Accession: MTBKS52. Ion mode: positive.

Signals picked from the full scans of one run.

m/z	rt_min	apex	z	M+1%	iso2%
662.652	17.31	5.4e1	-	-	-
644.603	17.31	4.9e1	-	-	-
588.553	17.31	4.8e1	-	-	-
484.398	17.31	2.5e1	-	-	-
265.972	17.31	2.1e1	-	-	-
544.484	17.31	2.0e1	-	-	-
518.471	17.31	2.0e1	-	-	-
552.558	17.32	6.4e1	-	-	-
660.639	17.32	5.3e1	-	-	-
649.629	17.32	4.7e1	-	-	-
614.581	17.32	4.0e1	-	-	-
954.647	17.32	3.7e1	-	-	-
443.334	17.32	3.6e1	-	-	-
627.563	17.32	3.6e1	-	-	-
510.509	17.32	3.4e1	-	-	-
313.239	17.32	2.8e1	-	-	-
559.502	17.32	2.7e1	-	-	-
506.482	17.32	2.2e1	-	-	-
466.435	17.32	1.9e1	-	-	-
618.596	17.33	7.1e1	-	-	-
646.634	17.33	6.6e1	-	-	-
550.538	17.33	6.4e1	-	-	-
632.616	17.33	6.3e1	-	-	-
567.567	17.33	4.5e1	-	-	-
704.689	17.33	3.9e1	-	-	-
629.576	17.33	3.8e1	-	-	-
718.702	17.33	3.7e1	-	-	-
657.613	17.33	3.2e1	-	-	-
671.622	17.33	2.8e1	-	-	-
575.419	17.33	2.1e1	-	-	-
484.495	17.33	1.7e1	-	-	-
505.458	17.33	1.7e1	-	-	-
698.221	17.33	1.5e1	-	-	-
624.644	17.34	5.7e1	-	-	-
589.552	17.34	4.6e1	-	-	-
621.621	17.34	4.5e1	-	-	-
603.570	17.34	4.1e1	-	-	-
615.561	17.34	3.3e1	-	-	-
586.539	17.34	3.3e1	-	-	-
909.676	17.34	3.2e1	-	-	-
523.500	17.34	3.2e1	-	-	-
552.548	17.34	6.7e1	-	-	-
663.474	17.34	4.1e1	-	-	-
563.535	17.34	3.6e1	-	-	-
401.296	17.34	3.5e1	-	-	-
520.488	17.34	2.6e1	-	-	-
904.690	17.34	2.3e1	-	-	-
664.679	17.35	5.4e1	-	-	-
642.598	17.35	4.4e1	-	-	-
663.653	17.35	3.3e1	-	-	-
570.606	17.35	2.9e1	-	-	-
429.316	17.35	2.8e1	-	-	-
555.563	17.35	2.8e1	-	-	-
530.470	17.35	1.9e1	-	-	-
638.644	17.36	6.3e1	-	-	-
607.600	17.36	5.1e1	-	-	-
865.629	17.36	4.8e1	-	-	-
860.678	17.36	4.0e1	-	-	-
561.519	17.36	3.8e1	-	-	-
545.486	17.36	3.3e1	-	-	-
583.599	17.36	2.8e1	-	-	-
357.268	17.37	4.8e1	-	-	-
217.112	17.37	2.9e1	-	-	-
655.598	17.37	2.8e1	-	-	-
523.513	17.37	2.7e1	-	-	-
693.690	17.37	2.6e1	-	-	-
673.651	17.37	2.1e1	-	-	-
527.444	17.37	1.6e1	-	-	-
660.648	17.38	6.0e1	-	-	-
536.516	17.38	5.3e1	-	-	-
621.608	17.38	5.3e1	-	-	-
602.563	17.38	5.0e1	-	-	-
553.549	17.38	4.1e1	-	-	-
643.580	17.38	3.8e1	-	-	-
547.507	17.38	3.1e1	-	-	-
510.499	17.38	2.9e1	-	-	-
817.651	17.38	2.9e1	-	-	-
533.481	17.38	2.7e1	-	-	-
528.550	17.38	1.7e1	-	-	-
664.665	17.39	6.4e1	-	-	-
678.681	17.39	5.3e1	-	-	-
603.560	17.39	4.3e1	-	-	-
549.518	17.39	4.3e1	-	-	-
619.597	17.39	3.9e1	-	-	-
763.534	17.39	3.8e1	-	-	-
633.617	17.39	3.5e1	-	-	-
273.167	17.39	2.3e1	-	-	-
750.529	17.39	6.6e1	-	-	-
617.576	17.39	4.7e1	-	-	-
601.539	17.39	4.5e1	-	-	-
599.527	17.39	3.5e1	-	-	-
522.509	17.39	3.2e1	-	-	-
586.530	17.39	3.1e1	-	-	-
777.574	17.40	6.6e1	-	-	-
590.573	17.40	6.3e1	-	-	-
644.617	17.40	5.0e1	-	-	-
595.591	17.40	4.2e1	-	-	-
702.695	17.40	3.7e1	-	-	-
539.538	17.40	3.7e1	-	-	-
695.691	17.40	2.0e1	-	-	-
124.091	17.40	1.9e1	-	-	-
591.563	17.41	4.7e1	-	-	-
563.527	17.41	3.9e1	-	-	-
520.496	17.41	3.3e1	-	-	-
385.299	17.41	3.0e1	-	-	-
217.105	17.41	2.7e1	-	-	-
554.568	17.42	4.7e1	-	-	-
695.494	17.42	2.9e1	-	-	-
531.468	17.42	2.2e1	-	-	-
112.086	17.42	2.2e1	-	-	-
562.536	17.43	6.0e1	-	-	-
764.532	17.43	5.1e1	-	-	-
567.563	17.43	4.7e1	-	-	-
522.503	17.43	3.5e1	-	-	-
535.503	17.43	3.0e1	-	-	-
518.472	17.43	3.0e1	-	-	-
326.352	17.43	2.7e1	-	-	-
823.606	17.43	1.7e1	-	-	-
725.419	17.44	6.3e1	-	-	-
904.526	17.44	6.1e1	1	55	-
796.555	17.44	5.3e1	-	-	-
652.670	17.44	4.6e1	-	-	-
587.527	17.44	3.4e1	-	-	-
762.483	17.44	3.1e1	-	-	-
691.694	17.44	2.7e1	-	-	-
526.425	17.44	2.0e1	-	-	-
679.715	17.44	1.9e1	-	-	-
805.481	17.45	6.0e1	-	-	-
1567.110	17.45	5.6e1	-	-	-
685.596	17.45	5.0e1	-	-	-
881.483	17.45	2.8e1	-	-	-
512.423	17.45	1.5e1	-	-	-
859.608	17.45	6.8e1	-	-	-
775.546	17.45	6.3e1	-	-	-
828.511	17.45	5.2e1	-	-	-
540.554	17.45	4.5e1	1	56	-
882.508	17.45	3.7e1	-	-	-
570.473	17.45	3.0e1	-	-	-
529.419	17.45	2.8e1	-	-	-
837.593	17.45	2.8e1	-	-	-
799.185	17.45	2.8e1	-	-	-
602.572	17.46	5.6e1	-	-	-
665.367	17.46	5.4e1	-	-	-
576.559	17.46	5.3e1	-	-	-
700.655	17.46	3.3e1	-	-	-
933.526	17.46	3.2e1	-	-	-
705.693	17.46	1.9e1	-	-	-
551.538	17.47	4.4e1	-	-	-
645.496	17.47	4.0e1	-	-	-
559.502	17.47	2.7e1	-	-	-
651.670	17.48	3.7e1	-	-	-
560.517	17.48	3.7e1	-	-	-
659.612	17.48	3.6e1	-	-	-
689.672	17.48	3.2e1	-	-	-
443.333	17.48	2.8e1	-	-	-
564.550	17.49	6.8e1	-	-	-
664.651	17.49	6.4e1	-	-	-
591.569	17.49	4.8e1	-	-	-
526.545	17.49	4.1e1	-	-	-
524.524	17.49	3.9e1	-	-	-
961.584	17.49	3.6e1	-	-	-
642.599	17.49	3.5e1	-	-	-
539.547	17.49	3.2e1	-	-	-
525.525	17.49	3.0e1	-	-	-
654.579	17.49	2.9e1	-	-	-
697.619	17.49	2.6e1	-	-	-
584.505	17.49	2.4e1	-	-	-
853.461	17.49	1.8e1	-	-	-
581.584	17.50	4.9e1	-	-	-
597.622	17.50	4.4e1	-	-	-
536.526	17.50	4.4e1	-	-	-
649.650	17.50	4.3e1	-	-	-
498.504	17.50	2.3e1	-	-	-
102.094	17.50	2.3e1	-	-	-
521.492	17.50	2.1e1	-	-	-
662.472	17.50	2.0e1	-	-	-
636.646	17.50	6.9e1	-	-	-
630.599	17.50	6.3e1	-	-	-
602.557	17.50	5.8e1	-	-	-
596.606	17.50	5.4e1	-	-	-
666.683	17.50	5.1e1	-	-	-
557.456	17.50	5.0e1	-	-	-
692.700	17.50	4.9e1	-	-	-
672.645	17.50	4.4e1	-	-	-
702.688	17.50	3.5e1	-	-	-
572.526	17.50	3.0e1	-	-	-
399.323	17.50	2.5e1	-	-	-
556.586	17.50	2.3e1	-	-	-
653.695	17.50	1.5e1	-	-	-
579.564	17.51	6.1e1	-	-	-
538.537	17.51	5.4e1	-	-	-
536.518	17.51	4.8e1	-	-	-
686.659	17.51	3.7e1	-	-	-
611.635	17.51	3.2e1	-	-	-
962.611	17.51	2.1e1	-	-	-
519.460	17.51	2.1e1	-	-	-
575.530	17.52	4.6e1	-	-	-
548.512	17.52	4.2e1	-	-	-
642.587	17.52	4.2e1	-	-	-
655.599	17.52	3.4e1	-	-	-
